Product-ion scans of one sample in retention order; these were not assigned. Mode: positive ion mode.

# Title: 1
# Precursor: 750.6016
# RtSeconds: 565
mass/charge,RA
709.380,100
710.381,95
711.382,64
712.382,27
226.952,23
694.368,13
158.964,13
683.429,12
385.236,11
748.399,9
277.209,9
325.068,8
270.977,8
695.349,8
288.925,8
327.142,8
297.991,7
408.391,7
712.518,7
717.785,7
386.243,7
729.367,7

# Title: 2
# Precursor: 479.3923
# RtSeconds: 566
mass/charge,RA
174.906,100
373.215,86
243.988,84
255.295,84
254.283,78
282.331,78
477.183,78
414.266,72
461.040,72
283.311,71
451.236,71
111.903,69
476.349,69
367.323,64
390.402,64
459.281,64
307.131,62
477.304,62
226.256,60
477.480,59
315.224,57
338.380,57

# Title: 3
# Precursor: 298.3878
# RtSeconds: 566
mass/charge,RA
256.263,100
257.264,24
258.267,10
238.254,5
111.117,5
184.905,5
184.886,4
258.318,4
258.290,4
240.251,4

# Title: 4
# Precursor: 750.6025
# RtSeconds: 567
mass/charge,RA
709.376,100
711.375,45
710.382,36
712.381,25
179.038,8
566.927,8
639.241,7
127.036,7
226.949,7
713.389,7
158.911,7
206.136,7
93.069,6
129.988,6
430.933,6
259.115,6
479.271,6
616.835,6
658.832,6
317.050,6
456.271,6
462.018,6

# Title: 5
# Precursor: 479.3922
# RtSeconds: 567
mass/charge,RA
226.249,100
464.515,83
441.298,79
254.286,73
282.316,57
240.270,54
456.322,53
449.155,52
465.549,49
312.883,46
230.242,45
133.085,44
392.808,44
477.452,42
268.297,41
287.047,41
265.962,40
477.556,40
260.924,39
311.214,39
353.180,39
477.219,39

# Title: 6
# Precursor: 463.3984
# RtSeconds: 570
mass/charge,RA
452.751,100
446.293,98
169.979,83
269.949,81
460.370,81
460.810,79
430.900,77
393.120,74
244.996,66
242.278,58

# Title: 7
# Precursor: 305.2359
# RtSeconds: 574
mass/charge,RA
131.862,100
303.287,95
238.940,93
303.143,93
251.154,90
237.929,85
265.901,85
225.910,80
303.100,76

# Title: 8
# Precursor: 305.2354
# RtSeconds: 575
mass/charge,RA
303.145,100
212.249,57
303.083,49
156.991,48
240.014,47
294.710,39

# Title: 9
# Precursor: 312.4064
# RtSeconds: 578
mass/charge,RA
200.860,100
256.100,91
76.080,84
65.933,82
245.115,82
309.903,82
116.102,80
226.951,78
175.030,75
253.113,73
249.156,71
232.976,69
255.162,69
163.070,67
259.868,67
310.334,65
269.025,64

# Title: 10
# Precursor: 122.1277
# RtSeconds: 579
mass/charge,RA
106.066,100
107.071,97
103.954,32
120.079,30
93.055,20
105.953,18
108.071,16

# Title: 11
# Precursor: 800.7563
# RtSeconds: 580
mass/charge,RA
624.513,100
625.517,85
494.558,75
226.950,56
574.330,43
507.347,33
666.530,31
448.939,28
295.157,27
394.940,26
433.932,25
467.539,25
495.213,24
566.898,24
311.115,23
347.148,23
398.284,23
534.240,23
366.286,23
798.268,23
269.834,22
460.945,22

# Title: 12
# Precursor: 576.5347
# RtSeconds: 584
mass/charge,RA
573.909,100
226.953,88
574.483,73
166.094,68
551.387,54
568.857,52
341.757,51
285.095,48
574.918,48
574.404,47
364.115,46
573.358,45
432.905,44
249.108,43
503.997,43
573.574,43
371.890,42
149.134,41
293.202,41
200.959,40
573.420,40
574.108,40

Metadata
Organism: Cyanobacteria
MS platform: maXis
Preparation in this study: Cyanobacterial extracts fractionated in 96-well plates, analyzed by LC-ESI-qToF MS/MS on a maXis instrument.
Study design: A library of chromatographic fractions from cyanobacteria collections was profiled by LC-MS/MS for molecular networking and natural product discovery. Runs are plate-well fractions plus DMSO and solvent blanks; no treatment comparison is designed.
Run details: method: LC-ESI-qToF MS/MS, maXis
Project: Cyanobacteria
Repository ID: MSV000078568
